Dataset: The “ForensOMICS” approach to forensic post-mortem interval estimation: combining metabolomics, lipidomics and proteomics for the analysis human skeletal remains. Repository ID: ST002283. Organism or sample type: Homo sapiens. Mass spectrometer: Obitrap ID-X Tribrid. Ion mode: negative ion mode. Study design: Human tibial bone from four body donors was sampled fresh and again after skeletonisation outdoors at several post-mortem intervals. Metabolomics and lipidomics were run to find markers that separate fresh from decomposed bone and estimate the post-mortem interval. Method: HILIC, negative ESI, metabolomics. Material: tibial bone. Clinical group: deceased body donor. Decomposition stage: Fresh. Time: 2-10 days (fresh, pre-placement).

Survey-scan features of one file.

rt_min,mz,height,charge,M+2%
11.75,894.649,6.7e4,1,50
11.75,644.848,6.4e4,-,-
11.75,718.852,6.0e4,-,-
11.76,916.669,3.2e4,1,-
11.77,825.584,1.4e5,1,60
11.77,838.614,1.0e5,-,-
11.77,910.680,9.9e4,-,-
11.77,912.678,5.8e4,-,-
11.77,580.863,3.9e4,-,-
11.77,838.739,3.6e4,1,70
11.77,706.813,3.5e4,-,-
11.78,870.631,1.0e5,-,-
11.78,848.767,1.0e5,1,20
11.78,977.757,7.9e4,-,-
11.78,500.850,6.2e4,-,-
11.78,944.620,4.2e4,-,-
11.78,852.602,3.4e4,-,-
11.78,853.605,3.0e4,-,-
11.79,874.783,3.7e4,-,-
11.79,498.845,3.3e4,-,-
11.79,642.834,3.2e4,-,-
11.79,1034.676,3.0e4,-,-
11.80,822.752,3.5e4,1,-
11.82,374.905,1.4e5,-,-
11.82,640.836,7.3e4,-,-
11.85,386.860,3.8e4,-,-
11.86,766.726,3.6e4,-,-
11.86,810.753,3.0e4,1,-
11.93,362.939,6.7e4,-,-
12.00,850.782,3.3e4,1,-
12.01,876.798,4.0e4,1,-
12.10,780.742,6.0e4,1,29
12.10,656.882,5.3e4,-,-
12.10,366.873,3.8e4,-,-
12.10,824.768,3.1e4,1,-
12.12,570.836,3.4e4,-,-
12.12,502.848,4.0e4,-,-
12.12,566.832,3.4e4,-,-
12.13,714.841,5.1e4,-,-
12.13,904.600,3.1e4,-,-
12.14,412.121,9.0e4,-,-
12.14,432.863,6.1e4,-,-
12.14,895.652,5.3e4,-,-
12.14,726.384,4.7e4,-,-
12.14,506.860,4.1e4,-,-
12.16,576.861,7.6e4,-,-
12.16,874.612,4.5e4,-,-
12.16,364.876,4.2e4,-,-
12.17,504.862,1.1e5,-,-
12.17,368.888,1.1e5,-,-
12.17,572.849,1.0e5,-,-
12.17,578.866,1.0e5,-,-
12.17,439.281,8.0e4,-,-
12.17,644.848,5.7e4,-,-
12.17,562.820,4.4e4,-,-
12.17,426.846,4.1e4,-,-
12.17,377.242,3.3e4,-,-
12.18,640.836,7.3e4,-,-
12.18,708.824,5.7e4,-,-
12.18,358.859,3.2e4,-,-
12.19,376.902,4.5e4,-,-
12.19,1077.835,4.1e4,-,-
12.19,438.872,3.9e4,-,-
12.19,630.807,3.7e4,-,-
12.19,997.683,3.4e4,1,-
12.19,496.831,3.2e4,-,-
12.19,642.834,3.1e4,-,-
12.20,582.878,1.4e5,1,-
12.20,825.584,1.1e5,-,-
12.20,796.594,6.8e4,-,-
12.20,370.242,4.7e4,-,-
12.20,712.835,4.5e4,-,-
12.20,512.876,4.4e4,-,-
12.20,606.321,3.9e4,-,-
12.20,871.630,3.8e4,-,-
12.20,594.837,3.6e4,-,-
12.20,936.696,3.2e4,-,-
12.21,394.261,7.0e4,-,-
12.21,718.853,5.7e4,-,-
12.21,786.840,3.5e4,-,-
12.21,409.289,3.3e4,-,-
12.22,753.545,6.4e4,1,51
12.22,648.368,4.9e4,1,-
12.22,946.648,4.9e4,1,-
12.22,954.845,4.5e4,1,-
12.22,704.810,3.7e4,-,-
12.22,828.584,3.7e4,1,-
12.22,928.830,3.3e4,1,-
12.22,702.806,3.1e4,-,-
12.22,724.870,3.1e4,-,-
12.22,823.620,3.0e4,-,-
12.23,909.677,1.2e5,1,70
12.23,580.864,3.6e4,-,-
12.24,977.757,6.7e4,1,-
12.24,568.836,4.7e4,-,-
12.25,508.347,6.3e4,-,-
12.25,411.268,5.1e4,-,-
12.25,441.279,3.3e4,-,-
12.26,520.908,1.4e5,1,-
12.26,588.895,1.0e5,1,-
